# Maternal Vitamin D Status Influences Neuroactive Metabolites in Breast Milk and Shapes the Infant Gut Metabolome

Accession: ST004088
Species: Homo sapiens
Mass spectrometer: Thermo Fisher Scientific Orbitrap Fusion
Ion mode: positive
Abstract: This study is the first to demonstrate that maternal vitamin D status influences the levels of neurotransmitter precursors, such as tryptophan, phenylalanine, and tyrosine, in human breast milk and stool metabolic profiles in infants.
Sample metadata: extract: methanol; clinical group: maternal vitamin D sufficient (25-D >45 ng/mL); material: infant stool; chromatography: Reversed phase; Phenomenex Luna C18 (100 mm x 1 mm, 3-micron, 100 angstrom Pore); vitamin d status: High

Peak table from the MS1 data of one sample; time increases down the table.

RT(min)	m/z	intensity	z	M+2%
15.01	269.175	2.7e4	-	-
15.02	469.220	4.8e4	-	-
15.03	251.164	1.5e5	1	-
15.05	468.213	3.7e4	-	-
15.05	345.144	3.0e4	1	-
15.05	401.209	2.9e4	2	-
15.05	529.294	2.3e4	1	-
15.06	612.373	2.6e4	1	-
15.08	486.259	5.0e4	1	-
15.08	542.289	4.0e4	1	-
15.09	402.217	2.4e4	1	-
15.12	455.336	4.6e4	-	-
15.14	362.200	2.6e4	-	-
15.15	585.270	5.3e4	1	-
15.15	603.280	3.2e4	1	-
15.16	421.258	6.9e4	1	-
15.16	437.326	3.7e4	1	-
15.17	466.316	5.2e4	1	-
15.18	236.128	4.1e4	-	-
15.18	434.257	3.1e4	-	-
15.18	255.113	2.9e4	-	-
15.18	375.248	2.7e4	-	-
15.19	291.170	4.6e4	-	-
15.20	601.351	1.0e5	1	-
15.20	435.310	3.6e4	1	-
15.20	296.151	2.3e4	2	-
15.20	468.331	2.2e4	-	-
15.22	369.242	2.7e4	1	-
15.23	387.253	9.2e4	1	-
15.23	503.384	3.1e4	-	-
15.23	359.197	2.3e4	-	-
15.25	371.332	5.1e4	-	-
15.25	530.285	1.2e5	-	-
15.25	591.317	3.6e4	-	-
15.25	200.237	2.4e4	-	-
15.27	578.416	6.1e4	1	-
15.28	446.236	3.6e4	2	-
15.30	272.177	1.5e5	2	-
15.30	485.347	5.3e4	1	-
15.32	542.350	3.6e4	-	-
15.35	610.314	4.8e4	-	-
15.35	403.092	2.7e4	-	-
15.35	299.139	2.4e4	-	-
15.36	482.311	6.5e4	1	-
15.36	333.128	3.6e4	2	-
15.36	549.370	3.0e4	2	-
15.36	412.327	3.0e4	-	-
15.36	125.096	5.9e4	1	-
15.36	384.295	3.5e4	-	-
15.37	296.177	7.3e4	2	-
15.37	371.329	6.1e4	-	-
15.37	324.141	2.9e4	2	-
15.38	633.254	3.1e4	-	-
15.38	484.234	2.3e4	-	-
15.39	302.215	1.1e5	1	-
15.39	536.321	3.6e4	1	-
15.39	389.251	3.2e4	-	-
15.40	367.269	9.0e4	-	-
15.40	318.173	6.0e4	-	-
15.40	214.253	2.7e4	-	-
15.40	257.034	2.2e4	-	-
15.41	332.127	5.3e4	2	-
15.41	316.285	2.4e4	-	-
15.42	371.329	5.7e4	-	-
15.43	492.277	2.8e4	1	-
15.45	555.309	5.5e4	1	-
15.45	293.196	2.6e4	-	-
15.46	483.252	8.1e4	1	-
15.47	465.321	1.4e5	1	-
15.47	260.177	8.6e4	2	-
15.47	469.352	6.7e4	-	-
15.47	522.306	2.5e4	1	-
15.47	331.165	3.5e4	1	-
15.48	353.247	1.5e5	1	-
15.48	442.316	1.1e5	1	-
15.48	252.635	3.9e4	2	-
15.48	261.622	3.2e4	2	-
15.48	260.621	2.6e4	2	-
15.50	345.724	4.4e4	-	-
15.50	284.177	4.3e4	2	-
15.52	554.350	5.7e4	1	-
15.52	315.264	4.9e4	1	-
15.52	371.335	2.3e4	-	-
15.53	531.309	5.1e4	1	-
15.53	288.290	3.8e4	1	-
15.53	566.314	3.0e4	-	-
15.54	581.260	2.5e4	-	-
15.55	459.252	7.2e4	1	-
15.57	230.248	3.7e4	1	-
15.57	579.363	2.6e4	1	-
15.58	626.306	3.6e4	-	-
15.58	273.160	2.8e4	-	-
15.59	455.336	1.3e5	1	-
15.59	464.300	9.7e4	1	-
15.59	437.326	6.9e4	-	-
15.60	179.107	3.1e4	-	-
15.61	301.155	2.7e4	-	-
15.62	291.170	1.2e5	-	-
15.62	566.379	5.6e4	1	-
15.62	596.379	3.5e4	1	-
15.63	462.285	3.7e4	1	-
15.63	137.019	2.7e4	-	-
15.64	605.296	1.3e5	1	-
15.65	292.174	2.3e4	-	-
15.65	449.326	2.2e4	-	-
15.66	137.021	6.3e4	-	-
15.67	425.289	9.2e4	1	-
15.67	537.307	2.4e4	-	-
15.69	328.230	7.6e4	1	-
15.69	334.295	5.7e4	1	-
15.69	204.087	5.5e4	-	-
15.70	569.333	7.5e4	-	-
15.70	544.305	3.5e4	1	-
15.70	447.310	2.5e4	-	-
15.71	465.321	1.4e5	1	-
15.71	136.018	5.3e4	-	-
15.71	299.139	2.2e4	-	-
15.72	344.279	5.1e4	-	-
15.72	287.139	4.0e4	1	-
15.72	228.723	3.8e4	2	-
15.72	470.355	2.8e4	-	-
15.72	285.185	2.2e4	-	-
15.74	228.222	1.1e5	-	-
15.74	315.134	9.3e4	1	-
15.74	594.363	5.6e4	1	-
15.74	337.721	2.8e4	2	-
15.78	538.356	3.7e4	1	-
15.79	570.345	9.2e4	-	-
15.79	385.237	3.2e4	1	-
15.80	273.185	1.5e5	-	-
15.80	304.230	9.2e4	1	-
15.80	173.165	6.6e4	1	-
15.83	297.185	3.9e4	-	-
15.83	331.165	2.9e4	1	-
15.84	552.335	1.0e5	1	-
15.84	273.686	4.8e4	-	-
15.84	372.261	4.5e4	-	-
15.85	466.316	6.8e4	1	-
15.85	435.310	5.9e4	1	-
15.85	571.348	5.8e4	1	-
15.85	456.249	5.4e4	-	-
15.85	639.301	3.2e4	1	-
15.86	462.342	3.2e4	1	-
15.86	235.229	1.5e5	-	-
15.86	387.253	4.5e4	-	-
15.87	453.321	1.2e5	1	-
15.87	463.305	2.3e4	-	-
15.88	589.301	4.3e4	-	-
15.88	393.263	3.6e4	1	-
15.89	317.149	8.7e4	1	-
15.89	417.300	8.2e4	1	-
15.89	451.341	5.6e4	1	-
15.89	596.378	3.6e4	-	-
15.89	478.316	3.1e4	-	-
15.89	418.262	2.3e4	-	-
15.90	376.215	3.4e4	1	-
15.90	235.731	4.9e4	2	-
15.94	483.331	2.8e4	1	-
15.96	401.305	1.3e5	1	-
15.96	450.321	2.9e4	1	-
15.97	472.363	5.6e4	1	-
15.98	371.329	5.1e4	-	-
15.98	353.247	3.6e4	1	-
15.99	136.025	2.3e4	-	-
15.99	277.078	2.2e4	-	-
16.00	272.129	1.1e5	2	-
16.00	273.130	7.6e4	2	-
16.00	506.196	3.4e4	1	-
16.00	429.261	4.2e4	1	-
16.01	274.127	3.0e4	2	-
16.02	264.143	5.1e4	2	-
16.02	424.305	5.0e4	-	-
16.03	389.171	1.6e5	1	-
16.03	452.337	5.4e4	1	-
16.03	622.298	3.8e4	-	-
16.04	468.212	7.2e4	-	-
16.05	226.180	6.0e4	-	-
16.05	244.191	5.6e4	1	-
16.05	354.246	3.2e4	-	-
16.07	442.233	3.4e4	1	-
16.07	391.275	2.3e4	-	-
16.08	371.329	5.7e4	-	-
16.09	117.070	8.7e4	1	-
16.10	368.189	5.1e4	1	-
16.10	467.205	8.7e4	-	-
16.10	162.103	6.9e4	1	-
16.10	315.134	5.1e4	1	-
16.10	622.430	4.5e4	1	-
16.10	489.251	3.1e4	-	-
16.10	609.316	2.4e4	-	-
16.10	469.216	2.2e4	-	-
16.12	333.650	3.0e4	2	-
16.13	403.320	2.3e4	1	-
16.14	467.336	8.6e4	1	-
16.14	371.330	5.3e4	-	-
16.14	425.289	3.5e4	-	-
16.14	403.092	2.9e4	1	-
16.14	629.400	2.6e4	-	-
16.14	614.379	2.5e4	-	-
16.15	369.242	3.1e4	1	-
